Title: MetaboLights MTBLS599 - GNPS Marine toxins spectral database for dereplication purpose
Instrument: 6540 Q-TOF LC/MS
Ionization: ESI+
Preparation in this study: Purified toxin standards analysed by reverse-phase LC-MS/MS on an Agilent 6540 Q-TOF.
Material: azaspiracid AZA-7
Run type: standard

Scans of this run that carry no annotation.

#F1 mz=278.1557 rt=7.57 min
62.928 48
64.927 20
67.054 27
69.069 31
70.065 21
71.048 20
71.085 33
73.028 21
77.038 17
79.054 17
81.069 28
83.085 27
87.044 18
89.060 78
91.054 18
95.085 27
109.101 17
119.085 100

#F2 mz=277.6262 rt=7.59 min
62.923 55
67.047 33
69.063 33
70.058 21
71.078 37
73.021 24
77.031 19
79.046 17
81.061 31
83.077 24
85.092 22
87.035 17
89.051 79
91.045 20
95.075 33
109.090 18
119.073 100
133.074 21

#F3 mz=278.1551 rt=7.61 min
62.929 62
64.927 27
67.054 45
69.070 43
70.065 25
71.049 22
71.085 50
73.028 22
77.038 27
79.054 22
81.069 37
83.085 26
85.101 24
89.059 100
95.085 35
109.100 25
119.085 98
133.085 26

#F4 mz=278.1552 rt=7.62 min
62.929 69
64.927 26
67.054 45
69.070 34
70.065 23
71.049 22
71.085 47
73.028 26
77.038 24
79.054 20
81.069 34
83.085 24
89.059 100
91.054 23
95.085 39
109.100 22
119.085 93
133.086 22

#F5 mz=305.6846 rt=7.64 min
62.928 64
64.926 24
67.054 37
69.070 39
71.049 22
71.085 47
73.028 20
77.038 23
79.053 22
81.069 33
83.085 26
85.101 20
89.059 100
91.053 25
95.085 36
109.100 25
119.085 72
133.085 19

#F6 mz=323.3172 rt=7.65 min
62.928 68
64.927 34
67.054 47
69.069 45
70.065 26
71.086 50
77.038 27
79.054 26
81.069 41
83.085 29
85.100 26
87.043 30
89.059 100
91.054 31
95.085 37
109.101 29
119.085 74
133.085 28

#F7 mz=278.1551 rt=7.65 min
62.929 80
67.054 62
69.069 47
71.049 28
71.085 57
73.028 32
77.038 32
79.054 29
81.069 44
83.085 36
85.101 34
89.059 100
91.053 38
93.069 31
95.085 46
109.100 33
119.085 83
133.085 29

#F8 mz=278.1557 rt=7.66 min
62.929 59
64.926 27
67.054 35
69.070 36
70.065 27
71.085 50
73.028 23
77.037 26
81.069 43
83.085 26
89.059 100
91.053 25
93.069 23
95.085 40
107.084 20
109.100 24
119.084 61
133.085 27

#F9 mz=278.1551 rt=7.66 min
62.928 67
64.927 26
67.054 47
69.069 43
70.065 27
71.049 21
71.085 52
77.038 29
81.069 44
83.085 25
87.043 22
89.059 100
91.053 21
93.069 25
95.084 42
109.100 26
119.085 52
133.086 24

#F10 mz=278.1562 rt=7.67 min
62.929 63
64.927 24
67.054 35
69.069 40
70.065 24
71.048 21
71.085 52
73.028 21
79.054 21
81.069 37
83.085 27
87.043 22
89.059 100
91.054 23
93.069 21
95.085 33
109.100 24
119.085 51

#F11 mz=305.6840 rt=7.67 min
62.928 61
64.927 26
67.054 41
69.070 39
70.065 24
71.049 23
71.085 48
77.039 24
81.069 39
83.085 26
85.101 27
87.044 22
89.059 100
91.054 25
95.085 38
109.100 25
119.084 52
133.085 22

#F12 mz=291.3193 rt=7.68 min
62.929 67
64.926 30
67.054 37
69.070 34
70.065 26
71.048 28
71.085 49
73.028 22
77.038 23
81.069 39
83.085 25
87.044 27
89.059 100
91.053 22
93.070 23
95.085 38
119.085 38
133.087 27

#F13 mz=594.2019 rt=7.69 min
62.929 64
64.927 23
67.054 47
69.070 44
70.065 22
71.049 36
71.085 49
77.038 27
79.054 23
81.070 35
83.085 29
87.044 22
89.059 100
91.054 25
95.085 38
109.100 28
119.084 46
133.086 29

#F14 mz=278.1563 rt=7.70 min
62.928 53
67.054 38
69.070 35
70.065 24
71.049 38
71.085 49
77.038 30
81.070 41
83.085 31
89.059 100
91.054 26
93.069 24
95.085 38
107.084 26
109.100 29
119.085 27
133.085 23
197.081 28

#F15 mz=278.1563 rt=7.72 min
62.929 77
64.927 31
67.054 58
69.069 56
70.066 30
71.049 41
71.085 57
73.028 27
77.038 27
79.054 27
81.069 53
83.085 32
85.100 30
89.059 100
91.053 27
95.084 60
109.100 36
119.085 38

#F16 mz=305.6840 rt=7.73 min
62.928 71
64.927 26
67.054 46
69.070 53
70.065 23
71.049 30
71.085 52
73.028 25
77.038 36
79.054 24
81.069 45
83.085 31
87.043 28
89.059 100
91.053 28
95.085 40
109.100 31
119.084 27

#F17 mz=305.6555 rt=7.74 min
62.923 72
64.921 28
67.048 46
69.063 41
70.058 23
71.042 32
71.078 46
77.031 27
81.062 50
83.077 27
89.051 100
91.045 24
93.061 22
95.076 41
107.074 20
109.091 25
119.074 20
133.074 29

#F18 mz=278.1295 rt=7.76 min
62.922 72
64.920 31
67.047 32
69.063 41
70.058 28
71.042 22
71.078 41
73.021 23
77.031 26
81.062 38
83.077 29
85.092 27
87.035 21
89.051 100
91.045 23
95.076 44
109.090 28
133.074 21

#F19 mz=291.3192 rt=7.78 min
62.929 59
64.927 32
67.054 37
69.070 34
70.065 18
71.085 43
77.038 23
79.054 19
81.069 42
83.085 31
85.101 22
87.044 21
89.059 100
93.069 20
95.085 31
107.085 20
109.100 27
133.086 18

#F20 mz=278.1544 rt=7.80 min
62.928 68
64.927 27
67.054 41
69.070 41
70.065 28
71.085 42
73.029 25
77.038 29
79.054 21
81.069 50
83.085 29
87.043 21
89.059 100
91.054 25
93.069 23
95.085 39
109.100 24
133.088 19

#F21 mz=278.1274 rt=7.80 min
62.922 74
64.921 25
67.047 38
69.063 42
70.059 22
71.042 23
71.078 49
77.031 26
79.046 22
81.062 47
83.077 29
85.093 22
87.035 22
89.051 100
91.045 25
95.076 37
109.090 23
133.072 25

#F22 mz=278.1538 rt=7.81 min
62.929 85
64.927 31
67.054 39
69.070 47
70.065 27
71.085 49
73.028 32
77.038 29
79.054 22
81.069 49
83.085 32
87.044 28
89.059 100
91.054 28
93.069 23
95.085 43
109.100 27
133.087 23

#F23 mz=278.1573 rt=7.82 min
62.929 80
64.926 35
67.054 49
69.069 46
70.065 36
71.049 25
71.085 54
77.038 31
79.054 33
81.069 54
83.085 32
85.101 24
89.059 100
91.054 40
93.070 27
95.085 53
109.100 29
133.087 27

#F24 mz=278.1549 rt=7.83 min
62.929 61
64.927 32
67.054 41
69.069 39
70.065 25
71.085 40
73.028 21
77.038 22
81.069 33
83.085 28
87.044 22
89.059 100
91.054 25
93.070 22
95.085 37
97.100 19
109.100 21
133.086 22

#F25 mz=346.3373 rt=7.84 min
62.928 68
64.927 32
67.054 39
69.069 41
71.085 40
73.028 22
77.038 28
79.054 24
81.070 40
83.085 23
85.101 26
87.044 25
89.059 100
91.054 26
93.069 24
95.085 37
109.100 29
133.086 25

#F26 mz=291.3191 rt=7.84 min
60.044 22
62.929 71
64.927 28
67.054 43
69.070 38
70.065 26
71.049 22
71.085 50
77.038 29
79.054 32
81.069 42
83.085 32
87.044 24
89.059 100
91.054 24
95.085 52
109.100 25
133.087 23

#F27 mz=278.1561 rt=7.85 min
62.929 77
64.926 27
67.054 45
69.070 48
70.065 23
71.049 28
71.085 45
73.028 25
77.038 33
81.069 45
83.085 34
85.101 25
87.044 24
89.059 100
91.054 25
93.069 28
95.085 54
109.100 31

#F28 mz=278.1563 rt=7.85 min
62.929 78
64.926 35
67.054 38
69.069 48
70.065 24
71.049 28
71.085 47
73.028 24
77.038 33
79.054 24
81.069 45
83.085 27
85.101 20
87.043 22
89.059 100
91.054 31
95.085 45
109.100 28

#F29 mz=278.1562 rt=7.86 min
62.929 82
64.927 36
67.054 40
69.069 38
70.065 29
71.048 21
71.085 56
73.028 24
77.038 28
79.054 27
81.069 43
83.085 29
85.101 23
87.044 24
89.059 100
91.053 31
95.085 40
133.086 25

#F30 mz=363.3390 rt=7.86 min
62.929 76
64.927 27
67.054 42
69.070 48
70.065 37
71.085 55
73.028 27
77.038 30
79.054 26
81.069 42
83.085 25
87.043 26
89.059 100
93.069 31
95.085 48
97.100 27
109.100 23
133.086 28
